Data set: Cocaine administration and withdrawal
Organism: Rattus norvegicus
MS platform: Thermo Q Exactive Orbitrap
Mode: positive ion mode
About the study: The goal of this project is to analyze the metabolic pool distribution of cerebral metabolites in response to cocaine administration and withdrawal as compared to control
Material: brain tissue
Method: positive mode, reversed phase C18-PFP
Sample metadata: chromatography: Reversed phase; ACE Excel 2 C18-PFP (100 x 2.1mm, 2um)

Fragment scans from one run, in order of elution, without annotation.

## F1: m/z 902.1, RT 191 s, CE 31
STRONG (>10%): 843.7 / 852.3 / 853.3 | WEAK (<10%): 520.9 / 568.6 / 605.3 / 606.2 / 717.4 / 754.5 / 760.4 / 763.5 / 798.8 / 804.8 / 813.7 / 816.6 / 822.3 / 823.0 / 843.0 / 855.6 / 863.6 / 867.6 / 873.5 / 877.6 / 878.6 / 889.0

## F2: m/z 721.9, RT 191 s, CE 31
STRONG (>10%): 512.4 / 521.0 / 556.5 / 561.2 / 562.0 / 563.2 / 568.7 / 570.2 / 571.0 / 596.7 / 597.5 / 605.6 / 606.5 / 611.4 / 613.0 / 616.9 / 617.7 / 637.5 / 642.0 / 660.4 / 663.5 / 664.4 / 679.4 / 682.5 / 705.8 / 706.7 / 711.2 / 711.8

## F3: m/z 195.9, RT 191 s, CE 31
STRONG (>10%): 163.9 | WEAK (<10%): 149.1 / 178.0

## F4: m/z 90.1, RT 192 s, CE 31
STRONG (>10%): 61.3 / 62.0 / 72.1

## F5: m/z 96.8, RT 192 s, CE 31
STRONG (>10%): 55.1 / 67.0 / 69.0 / 79.2

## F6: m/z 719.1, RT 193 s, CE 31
STRONG (>10%): 506.9 / 512.1 / 520.9 / 556.5 / 557.7 / 561.6 / 564.0 / 570.5 / 596.9 / 606.2 / 607.0 / 609.5 / 613.7 / 634.1 / 638.4 / 655.3 / 655.9 / 663.4 / 664.4 / 674.7 / 675.7 / 701.1 / 703.1 / 706.8 / 707.8 | WEAK (<10%): 562.5 / 600.4 / 605.2

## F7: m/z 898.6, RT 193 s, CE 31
STRONG (>10%): 749.9 / 817.9 / 845.3 / 846.2 / 877.6 / 878.6 | WEAK (<10%): 521.0 / 563.5 / 564.3 / 600.4 / 663.6 / 712.6 / 718.9 / 727.6 / 732.6 / 744.0 / 763.3 / 785.2 / 794.0 / 812.4 / 813.4 / 836.2 / 850.9 / 858.9 / 859.9 / 864.3 / 884.8 / 887.1

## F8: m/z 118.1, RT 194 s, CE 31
STRONG (>10%): 72.1

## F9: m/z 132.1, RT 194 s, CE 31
STRONG (>10%): 86.1

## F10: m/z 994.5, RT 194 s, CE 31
STRONG (>10%): 866.5 / 927.8 | WEAK (<10%): 822.5 / 860.5 / 861.1 / 883.6 / 890.1 / 950.2 / 950.8

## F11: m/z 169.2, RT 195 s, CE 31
STRONG (>10%): 150.2 / 151.1 | WEAK (<10%): 137.0 / 141.1

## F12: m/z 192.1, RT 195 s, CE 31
STRONG (>10%): 123.0 / 137.1 / 147.0 / 150.0 / 151.2 / 163.2 / 192.1 | WEAK (<10%): 132.1 / 133.1 / 146.1 / 160.0 / 164.2 / 165.1 / 173.1 / 174.0 / 175.0

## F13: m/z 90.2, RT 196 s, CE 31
STRONG (>10%): 61.2 / 62.0 / 72.1 | WEAK (<10%): 57.0 / 60.2 / 73.2 / 90.1

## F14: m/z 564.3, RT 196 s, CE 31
STRONG (>10%): 547.2

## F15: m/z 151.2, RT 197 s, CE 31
STRONG (>10%): 123.1 / 124.1 | WEAK (<10%): 107.1

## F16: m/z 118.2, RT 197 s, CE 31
STRONG (>10%): 72.1

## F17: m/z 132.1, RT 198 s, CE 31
STRONG (>10%): 86.2

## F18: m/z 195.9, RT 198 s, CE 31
STRONG (>10%): 164.0 | WEAK (<10%): 177.1 / 178.0

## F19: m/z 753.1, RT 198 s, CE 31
STRONG (>10%): 580.5 / 613.1 / 621.9 / 622.5 / 630.8 / 631.5 / 664.6 / 673.4 / 678.3 / 679.0 / 687.3 / 687.9 / 735.0 | WEAK (<10%): 295.1 / 530.1 / 571.5 / 600.0 / 609.0 / 613.9 / 665.7 / 669.6 / 721.3 / 722.5 / 743.9

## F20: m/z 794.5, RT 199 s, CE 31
STRONG (>10%): 563.5 / 564.2 / 601.1 / 607.2 / 608.1 / 625.2 / 656.1 / 674.8 / 689.2 / 706.2 / 707.2 / 712.5 / 713.3 / 724.4 / 732.4 / 748.8 / 749.8 / 750.6 / 755.8 / 759.9 / 760.8 / 762.1 / 776.5 / 777.3 / 778.4 / 779.5 / 781.2 / 782.4

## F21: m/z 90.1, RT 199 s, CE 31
STRONG (>10%): 61.4 / 62.1 / 72.1 | WEAK (<10%): 58.2 / 59.2

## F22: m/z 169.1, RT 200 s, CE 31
STRONG (>10%): 150.1 / 151.1 | WEAK (<10%): 136.9 / 141.1

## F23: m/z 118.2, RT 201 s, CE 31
STRONG (>10%): 72.1

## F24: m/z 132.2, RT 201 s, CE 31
STRONG (>10%): 86.1

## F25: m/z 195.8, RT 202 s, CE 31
STRONG (>10%): 163.9 | WEAK (<10%): 178.1

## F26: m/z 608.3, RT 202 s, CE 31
STRONG (>10%): 591.2

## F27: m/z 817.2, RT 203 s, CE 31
STRONG (>10%): 270.1 / 302.1 / 319.1 / 330.3 / 387.2 / 447.2 / 583.3 / 584.4 / 594.0 / 649.0 / 649.7 / 657.9 / 658.5 / 696.4 / 731.8 / 750.0 / 758.5 / 759.7 / 760.6 / 783.4 / 794.2 / 799.3 / 800.1 | WEAK (<10%): 274.2 / 320.1 / 430.2 / 623.9 / 701.2

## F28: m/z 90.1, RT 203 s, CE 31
STRONG (>10%): 61.5 / 62.1 / 72.1 | WEAK (<10%): 60.8

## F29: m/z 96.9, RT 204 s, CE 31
STRONG (>10%): 55.1 / 69.1 / 79.1 / 97.2

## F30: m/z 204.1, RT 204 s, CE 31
STRONG (>10%): 158.1 / 186.0

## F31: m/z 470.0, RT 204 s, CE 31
STRONG (>10%): 396.2 / 397.1 / 423.1 / 424.2 / 425.3 / 451.2 / 452.2 / 453.0 | WEAK (<10%): 293.5 / 351.0 / 379.3 / 398.1 / 403.6 / 407.0 / 408.2 / 408.9 / 410.3 / 422.4 / 426.2 / 448.0 / 454.3 / 455.2 / 460.9 / 462.1

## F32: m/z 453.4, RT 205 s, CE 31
STRONG (>10%): 209.2 / 435.4 / 436.5 | WEAK (<10%): 226.2 / 336.3

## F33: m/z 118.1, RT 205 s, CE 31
STRONG (>10%): 72.1

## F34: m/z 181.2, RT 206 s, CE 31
STRONG (>10%): 133.1 / 134.1 / 135.1 | WEAK (<10%): 136.1

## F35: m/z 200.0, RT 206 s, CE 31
STRONG (>10%): 74.1 / 125.1 / 154.1 / 181.2 / 182.1 / 183.2 | WEAK (<10%): 100.0 / 124.2 / 153.0 / 167.2 / 171.2

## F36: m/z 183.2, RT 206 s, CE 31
STRONG (>10%): 134.1 / 135.1 / 136.2

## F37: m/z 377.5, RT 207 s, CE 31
STRONG (>10%): 134.1 / 135.2 / 136.2 / 162.6 / 242.1 / 243.1 / 268.1 / 269.1 / 270.3 / 304.1 / 312.2 / 313.2 / 314.2 / 316.2 / 318.6 / 329.2 / 330.1 / 331.2 / 332.3 / 333.2 / 334.2 / 342.4 / 346.3 / 358.3 / 359.3 / 360.2 / 369.6 / 377.4

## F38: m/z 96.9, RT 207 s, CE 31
STRONG (>10%): 67.0 / 68.8 / 79.2

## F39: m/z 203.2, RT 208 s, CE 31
STRONG (>10%): 158.3 / 159.1 / 185.1 | WEAK (<10%): 143.6 / 144.3 / 156.1 / 184.3 / 186.1

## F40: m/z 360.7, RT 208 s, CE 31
STRONG (>10%): 303.3 / 313.1 / 314.3 / 316.2 / 317.2 / 341.1 / 342.2 / 343.2 | WEAK (<10%): 198.2 / 205.2 / 263.1 / 284.3 / 285.4 / 289.1 / 297.7 / 301.1 / 312.2 / 315.3 / 318.1 / 327.1 / 328.3 / 329.3 / 330.2 / 331.2 / 332.3 / 339.5 / 346.2 / 350.9

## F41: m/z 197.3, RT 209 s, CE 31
STRONG (>10%): 124.0 / 178.1 / 179.2 / 180.1 | WEAK (<10%): 163.3 / 164.1 / 168.1

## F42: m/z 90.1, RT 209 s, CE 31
STRONG (>10%): 61.9 / 72.1 | WEAK (<10%): 60.9 / 73.3 / 90.0

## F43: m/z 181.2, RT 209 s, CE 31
STRONG (>10%): 133.1 / 134.2 / 135.1

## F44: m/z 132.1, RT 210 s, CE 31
STRONG (>10%): 86.1

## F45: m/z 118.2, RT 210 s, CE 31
STRONG (>10%): 72.1

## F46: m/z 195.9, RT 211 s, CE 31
STRONG (>10%): 163.4 / 164.0 | WEAK (<10%): 177.1 / 178.1

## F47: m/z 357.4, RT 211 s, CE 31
STRONG (>10%): 340.1 / 348.6 | WEAK (<10%): 340.9

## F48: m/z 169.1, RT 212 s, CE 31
STRONG (>10%): 137.0 / 141.2 / 150.2 / 151.1

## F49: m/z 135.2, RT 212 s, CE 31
STRONG (>10%): 89.1 | WEAK (<10%): 107.1

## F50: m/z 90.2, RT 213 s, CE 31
STRONG (>10%): 61.0 / 62.0 / 72.1 | WEAK (<10%): 73.2 / 90.0

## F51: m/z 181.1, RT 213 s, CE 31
STRONG (>10%): 133.1 / 134.1 / 135.1 / 149.0 | WEAK (<10%): 163.1
